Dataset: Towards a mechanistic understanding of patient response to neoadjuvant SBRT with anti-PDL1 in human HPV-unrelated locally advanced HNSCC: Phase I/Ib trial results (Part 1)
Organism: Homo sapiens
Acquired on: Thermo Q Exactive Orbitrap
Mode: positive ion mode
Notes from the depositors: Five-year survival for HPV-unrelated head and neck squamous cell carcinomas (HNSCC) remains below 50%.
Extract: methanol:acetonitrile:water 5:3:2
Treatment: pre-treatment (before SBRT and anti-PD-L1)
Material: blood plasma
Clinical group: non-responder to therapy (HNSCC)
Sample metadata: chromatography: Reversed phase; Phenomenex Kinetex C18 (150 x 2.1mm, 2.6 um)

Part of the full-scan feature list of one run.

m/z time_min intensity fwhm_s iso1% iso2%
667.175 1.22 2.4e4 2 - -
146.060 1.22 2.3e4 4 - -
169.977 1.23 1.4e5 55 - -
116.002 1.23 3.1e4 7 - -
201.148 1.23 2.7e4 6 - -
658.225 1.23 2.5e4 4 - -
611.187 1.23 2.4e4 4 - -
96.962 1.23 2.4e4 12 - -
148.977 1.24 1.5e5 41 - -
128.019 1.24 1.2e5 50 - -
130.967 1.24 9.7e4 41 - -
509.189 1.24 6.5e4 30 - -
130.077 1.24 5.2e4 40 - -
140.034 1.24 3.1e4 39 - -
163.112 1.24 2.7e4 3 - -
150.014 1.24 6.0e4 47 - -
84.960 1.24 5.7e4 50 - -
113.096 1.24 3.1e4 32 - -
111.541 1.24 2.7e4 8 - -
106.050 1.24 2.1e4 5 - -
116.043 1.25 2.9e4 24 - -
151.035 1.26 2.9e5 56 - -
143.040 1.26 2.7e5 49 - -
99.045 1.26 2.2e5 68 - -
85.077 1.26 2.1e5 34 - -
75.056 1.26 2.1e5 66 - -
129.055 1.26 2.0e5 4 - -
130.008 1.26 1.9e5 48 - -
82.538 1.26 1.6e5 53 - -
103.039 1.26 1.6e5 57 - -
145.035 1.26 1.2e5 49 - -
184.986 1.26 1.1e5 51 - -
135.003 1.26 1.1e5 22 - -
131.974 1.26 9.9e4 51 - -
146.053 1.26 9.6e4 68 - -
87.092 1.26 8.2e4 23 - -
70.013 1.26 7.3e4 50 - -
98.072 1.26 6.5e4 63 - -
126.103 1.26 5.8e4 44 - -
102.971 1.26 5.4e4 46 - -
168.016 1.26 4.1e4 37 - -
140.082 1.26 4.1e4 49 - -
120.981 1.26 4.0e4 34 - -
112.087 1.26 4.0e4 61 - -
103.087 1.26 3.5e4 5 - -
88.113 1.26 3.2e4 3 - -
115.095 1.26 3.2e4 16 - -
94.066 1.26 3.1e4 21 - -
100.510 1.26 3.0e4 10 - -
169.097 1.26 3.0e4 21 - -
172.206 1.26 2.9e4 16 - -
89.072 1.26 2.9e4 12 - -
301.141 1.26 2.8e4 31 - -
197.992 1.26 2.7e4 8 - -
113.108 1.26 2.7e4 9 - -
117.074 1.26 2.5e4 5 - -
76.077 1.26 2.3e4 2 - -
95.050 1.26 2.1e4 5 - -
99.513 1.27 6.8e4 52 - -
91.028 1.27 5.1e4 51 - -
112.067 1.27 3.4e4 40 - -
161.970 1.27 3.2e4 28 - -
181.988 1.27 2.5e4 3 - -
164.067 1.27 2.1e4 3 - -
162.007 1.28 3.4e4 44 - -
100.033 1.28 2.6e4 6 - -
100.025 1.29 5.5e4 51 - -
209.092 1.29 5.4e4 22 - -
137.071 1.29 2.9e4 25 - -
88.024 1.30 1.5e5 48 - -
83.038 1.30 2.1e4 3 - -
85.048 1.30 2.2e4 5 - -
147.056 1.32 1.9e5 67 - -
129.055 1.32 1.8e5 4 - -
127.058 1.32 3.1e4 26 - -
667.176 1.32 3.0e4 3 - -
363.036 1.32 2.5e4 4 - -
171.065 1.32 2.5e4 3 - -
150.055 1.32 2.2e4 3 - -
215.164 1.32 2.2e4 8 - -
271.075 1.32 4.6e4 4 - -
411.093 1.32 3.3e4 36 - -
100.012 1.32 3.0e4 6 - -
218.139 1.32 2.7e4 17 - -
176.013 1.33 1.2e5 50 - -
539.145 1.33 2.8e4 17 - -
155.975 1.34 3.4e4 7 - -
171.076 1.34 3.0e4 16 - -
154.123 1.34 2.5e4 13 - -
224.128 1.34 2.4e4 3 - -
120.024 1.35 2.1e5 47 - -
122.020 1.35 4.9e4 49 - -
89.072 1.35 2.9e4 12 - -
146.060 1.35 2.1e4 3 - -
83.537 1.36 2.7e4 5 - -
594.158 1.36 2.6e4 7 - -
118.032 1.36 2.3e4 4 - -
200.201 1.38 2.9e4 4 - -
163.112 1.38 2.3e4 3 - -
179.107 1.38 2.2e4 4 - -
143.082 1.38 2.0e4 4 - -
168.055 1.39 2.5e4 7 - -
150.091 1.40 2.6e4 8 - -
94.547 1.40 2.0e4 2 - -
73.533 1.41 3.5e4 32 - -
96.962 1.41 2.0e4 2 - -
237.221 1.42 2.2e4 3 - -
156.966 1.44 4.9e4 44 - -
153.033 1.44 4.5e4 41 - -
186.981 1.44 4.1e4 47 - -
150.027 1.44 3.7e4 50 - -
112.062 1.44 3.3e4 20 - -
253.216 1.44 3.0e4 14 - -
188.092 1.44 2.6e4 26 - -
179.107 1.44 2.5e4 6 - -
133.101 1.44 2.5e4 16 - -
324.217 1.45 9.2e4 26 - -
231.084 1.45 5.4e4 12 - -
374.097 1.45 3.1e4 3 - -
216.123 1.45 2.6e4 9 - -
200.201 1.45 2.5e4 4 - -
115.095 1.45 2.3e4 4 - -
176.972 1.46 2.2e5 41 - -
200.972 1.46 1.7e5 57 - -
171.034 1.46 8.7e4 49 - -
263.087 1.46 7.9e4 17 - -
209.102 1.46 5.2e4 15 - -
204.967 1.46 4.2e4 41 - -
152.036 1.46 3.5e4 41 - -
193.122 1.46 2.9e4 17 - -
186.112 1.46 2.9e4 20 - -
159.102 1.46 2.8e4 24 - -
197.117 1.46 2.8e4 27 - -
224.128 1.46 2.6e4 2 - -
174.957 1.46 2.6e4 2 - -
105.092 1.46 2.4e4 5 - -
173.030 1.46 4.9e4 52 - -
188.128 1.46 3.9e4 30 - -
141.051 1.46 3.3e4 36 - -
205.107 1.46 2.8e4 19 - -
232.980 1.46 2.4e4 4 - -
117.074 1.46 2.3e4 5 - -
269.247 1.47 2.7e4 27 - -
164.067 1.47 2.6e4 3 - -
382.989 1.47 2.4e4 3 - -
100.012 1.48 2.9e4 9 - -
103.087 1.48 2.4e4 5 - -
127.076 1.48 7.6e4 29 - -
159.065 1.48 2.8e4 14 - -
337.075 1.49 4.1e4 45 - -
174.076 1.49 2.2e4 3 - -
113.108 1.49 3.0e4 5 - -
190.107 1.49 2.3e4 3 - -
82.066 1.50 3.3e4 20 - -
178.087 1.51 3.8e4 7 - -
111.541 1.51 3.8e4 4 - -
214.004 1.51 2.5e4 2 - -
75.045 1.52 2.4e4 8 - -
297.242 1.53 3.2e4 18 - -
133.101 1.53 2.5e4 3 - -
520.139 1.53 2.3e4 2 - -
357.066 1.55 2.8e4 10 - -
171.076 1.55 2.2e4 3 - -
167.977 1.55 3.5e4 25 - -
137.071 1.56 2.7e4 14 - -
171.993 1.57 2.5e5 43 - -
186.956 1.57 2.3e5 46 - -
139.982 1.57 2.3e5 30 - -
111.056 1.57 1.6e5 68 - -
159.969 1.57 1.1e5 51 - -
221.051 1.57 1.1e5 14 - -
111.985 1.57 8.6e4 53 - -
360.150 1.57 8.3e4 41 - -
254.160 1.57 5.2e4 14 - -
162.998 1.57 4.8e4 32 - -
215.043 1.57 4.3e4 10 - -
129.074 1.57 4.0e4 36 - -
80.025 1.57 3.5e4 12 - -
109.076 1.57 3.4e4 36 - -
182.093 1.57 3.2e4 32 - -
148.088 1.57 2.8e4 16 - -
96.962 1.57 2.8e4 8 - -
217.105 1.57 2.7e4 4 - -
107.086 1.57 2.5e4 18 - -
244.014 1.57 1.1e5 12 - -
309.986 1.57 4.1e4 8 - -
447.117 1.57 3.5e4 4 - -
148.097 1.57 3.3e4 4 - -
73.066 1.57 3.2e4 30 - -
539.146 1.57 2.8e4 4 - -
197.117 1.57 2.8e4 4 - -
201.148 1.58 3.0e4 9 - -
297.019 1.58 2.7e4 4 - -
544.071 1.59 3.9e4 10 - -
374.097 1.59 2.4e4 7 - -
187.000 1.60 8.9e4 11 - -
171.065 1.60 3.2e4 5 - -
150.091 1.60 3.1e4 11 - -
190.107 1.60 3.1e4 4 - -
216.123 1.60 3.0e4 3 - -
227.164 1.60 2.9e4 6 - -
286.008 1.60 2.9e4 5 - -
75.045 1.60 2.8e4 3 - -
182.985 1.60 3.1e5 55 - -
323.980 1.60 1.0e5 14 - -
200.072 1.60 6.4e4 13 - -
190.993 1.60 3.8e4 27 - -
154.967 1.60 3.0e4 2 - -
128.082 1.60 3.0e4 6 - -
198.992 1.61 3.7e4 60 - -
389.973 1.61 3.4e4 22 - -
140.034 1.61 3.3e4 6 - -
253.216 1.61 2.5e4 5 - -
245.063 1.62 7.2e4 6 - -
140.995 1.62 4.3e4 8 - -
510.185 1.62 4.2e4 47 - -
225.185 1.62 3.4e4 25 - -
166.050 1.62 3.2e4 5 - -
305.030 1.62 2.9e4 5 - -
125.043 1.62 2.8e4 37 - -
257.074 1.62 1.3e5 12 - -
156.042 1.62 7.9e4 19 - -
289.006 1.63 3.6e4 7 - -
667.176 1.63 3.2e4 4 - -
205.107 1.63 2.6e4 1 - -
367.991 1.64 3.3e5 14 11 -
261.039 1.64 4.9e4 14 - -
71.050 1.64 3.0e4 3 - -
305.178 1.64 2.8e4 4 - -
237.221 1.64 2.6e4 4 - -
121.040 1.65 6.0e4 7 - -
130.123 1.65 3.5e4 39 - -
195.102 1.65 3.3e4 51 - -
240.108 1.65 3.2e4 4 - -
159.101 1.65 3.3e4 4 - -
280.162 1.66 5.6e4 63 - -
297.242 1.66 2.7e4 2 - -
227.983 1.66 7.3e4 39 - -
268.139 1.66 7.0e4 5 - -
131.070 1.66 4.4e4 58 - -
235.133 1.66 4.1e4 60 - -
88.040 1.67 2.5e5 17 - -
137.987 1.67 1.8e5 27 - -
176.055 1.67 1.7e5 14 - -
508.188 1.67 1.7e5 45 - -
383.982 1.67 1.5e5 13 - -
363.035 1.67 1.2e5 13 - -
464.083 1.67 7.9e4 13 - -
657.226 1.67 6.6e4 19 59 -
210.112 1.67 6.5e4 5 - -
141.066 1.67 4.5e4 13 - -
204.123 1.67 4.3e4 19 - -
211.169 1.67 4.2e4 58 - -
212.092 1.67 3.7e4 29 - -
117.074 1.67 3.5e4 4 - -
403.968 1.67 3.1e4 11 - -
188.092 1.67 3.1e4 7 - -
97.065 1.67 3.0e4 4 - -
122.072 1.68 5.8e4 64 - -
129.102 1.68 5.5e4 3 - -
133.097 1.68 3.9e4 12 - -
306.014 1.68 3.9e4 8 - -
116.043 1.68 3.8e4 10 - -
522.089 1.69 2.4e5 12 23 -
182.081 1.69 2.3e5 4 - -
375.139 1.69 1.3e5 3 - -
372.022 1.69 1.3e5 9 - -
233.077 1.69 1.1e5 8 - -
331.044 1.69 8.1e4 8 - -
227.064 1.69 6.3e4 13 - -
584.205 1.69 6.0e4 11 - -
580.094 1.69 5.8e4 7 - -
237.096 1.69 4.7e4 6 - -
222.112 1.69 3.8e4 3 - -
167.070 1.69 6.5e4 65 - -
393.001 1.69 6.0e4 8 - -
122.097 1.69 5.7e4 5 - -
88.113 1.69 4.1e4 5 - -
168.016 1.69 4.1e4 3 - -
140.011 1.69 3.8e4 2 - -
232.154 1.70 2.9e5 2 - -
142.050 1.70 5.8e4 66 - -
337.014 1.71 2.3e5 9 - -
166.086 1.71 2.2e5 5 - -
621.193 1.71 2.1e5 1 - -
146.117 1.71 1.9e5 5 - -
179.091 1.71 1.8e5 15 - -
582.207 1.71 1.8e5 12 44 -
240.180 1.71 1.4e5 2 - -
100.113 1.71 1.1e5 5 - -
370.023 1.71 1.0e5 8 - -
120.081 1.71 1.0e5 3 - -
192.138 1.71 9.8e4 1 - -
191.103 1.71 9.2e4 9 - -
355.025 1.71 9.1e4 8 - -
217.106 1.71 8.7e4 7 - -
175.071 1.71 6.8e4 8 - -
196.097 1.71 5.9e4 4 - -
639.102 1.71 5.6e4 5 - -
224.128 1.71 4.9e4 9 - -
704.212 1.71 4.8e4 58 - -
69.071 1.71 3.4e4 6 - -
304.175 1.71 2.4e5 14 - -
126.091 1.71 1.9e5 2 - -
354.041 1.71 1.2e5 8 - -
656.225 1.71 8.6e4 12 - -
349.017 1.71 6.8e4 8 - -
247.129 1.71 6.6e4 2 - -
285.040 1.71 6.2e4 8 - -
125.107 1.71 5.7e4 1 - -
145.097 1.71 5.3e4 10 - -
94.547 1.71 5.1e4 3 - -
256.175 1.72 2.0e5 2 - -
112.076 1.72 1.8e5 4 - -
331.053 1.72 1.2e5 7 - -
72.045 1.72 1.2e5 14 - -
89.060 1.72 9.5e4 21 - -
537.149 1.72 7.9e4 17 - -
168.123 1.72 6.0e4 20 - -
612.162 1.72 5.4e4 5 - -
536.165 1.72 5.1e4 55 - -
214.123 1.72 5.0e4 18 - -
128.062 1.72 4.9e4 64 - -
264.090 1.72 4.2e4 1 - -
118.065 1.72 3.2e5 2 - -
132.081 1.72 2.8e5 2 - -
144.081 1.72 2.8e5 1 - -
227.079 1.72 2.7e5 2 - -
550.100 1.72 2.0e5 2 - -
130.065 1.72 1.6e5 2 - -
630.192 1.72 1.4e5 58 43 -
217.082 1.72 1.4e5 8 - -
206.094 1.72 1.2e5 2 - -
170.060 1.72 1.1e5 1 - -
103.051 1.72 9.4e4 67 - -
276.004 1.72 8.5e4 14 - -
133.086 1.72 8.2e4 4 - -
265.049 1.72 7.9e4 2 - -
156.065 1.72 6.8e4 28 - -
123.081 1.72 5.6e4 66 - -
73.533 1.72 4.8e4 6 - -
110.522 1.72 4.3e4 5 - -
248.022 1.73 3.1e5 2 - -
302.019 1.73 2.6e5 11 - -
195.113 1.73 2.2e5 2 - -
189.087 1.73 2.2e5 7 - -
254.009 1.73 1.9e5 2 - -
302.175 1.73 1.8e5 2 - -
168.065 1.73 1.7e5 3 - -
123.041 1.73 1.7e5 31 - -
378.079 1.73 1.5e5 2 - -
111.044 1.73 1.3e5 68 - -
369.024 1.73 1.0e5 8 - -
685.887 1.73 9.9e4 1 - -
264.180 1.73 8.5e4 10 - -
169.122 1.73 8.4e4 4 - -
203.091 1.73 8.2e4 2 - -
273.054 1.73 7.8e4 2 - -
703.214 1.73 6.5e4 58 - -
382.989 1.73 5.7e4 13 - -
103.059 1.73 5.4e4 16 - -
184.097 1.73 4.9e4 20 - -
127.112 1.73 4.8e4 64 - -
684.202 1.73 4.8e4 56 - -
354.012 1.73 4.6e4 6 - -
319.136 1.73 3.0e5 2 - -
344.014 1.73 2.9e5 12 - -
129.055 1.73 2.3e5 26 - -
555.176 1.73 2.3e5 57 - -
295.129 1.73 2.1e5 1 - -
578.265 1.73 1.9e5 1 - -
638.100 1.73 1.7e5 7 - -
178.134 1.73 1.6e5 2 - -
556.173 1.73 1.5e5 57 46 -
378.041 1.73 1.4e5 6 - -
203.066 1.73 1.3e5 9 - -
186.539 1.73 1.1e5 5 - -
95.044 1.73 9.9e4 3 - -
236.149 1.73 9.2e4 22 - -
287.149 1.73 8.6e4 4 - -
151.112 1.73 8.1e4 5 - -
213.160 1.73 8.0e4 2 - -
187.133 1.73 7.6e4 2 - -
155.070 1.73 7.4e4 66 - -
125.096 1.73 7.1e4 65 - -
120.045 1.73 6.7e4 3 - -
150.128 1.73 6.6e4 3 - -
332.206 1.73 6.5e4 4 - -
513.094 1.73 4.0e4 6 - -
158.118 1.74 3.0e5 2 - -
622.291 1.74 2.7e5 1 - -
219.123 1.74 1.8e5 46 - -
81.521 1.74 1.6e5 8 - -
286.144 1.74 1.6e5 2 - -
143.107 1.74 9.2e4 3 - -
89.507 1.74 7.1e4 6 - -
109.522 1.74 6.9e4 5 - -
99.081 1.74 6.0e4 6 - -
139.087 1.74 5.5e4 7 - -
69.034 1.74 5.0e4 3 - -
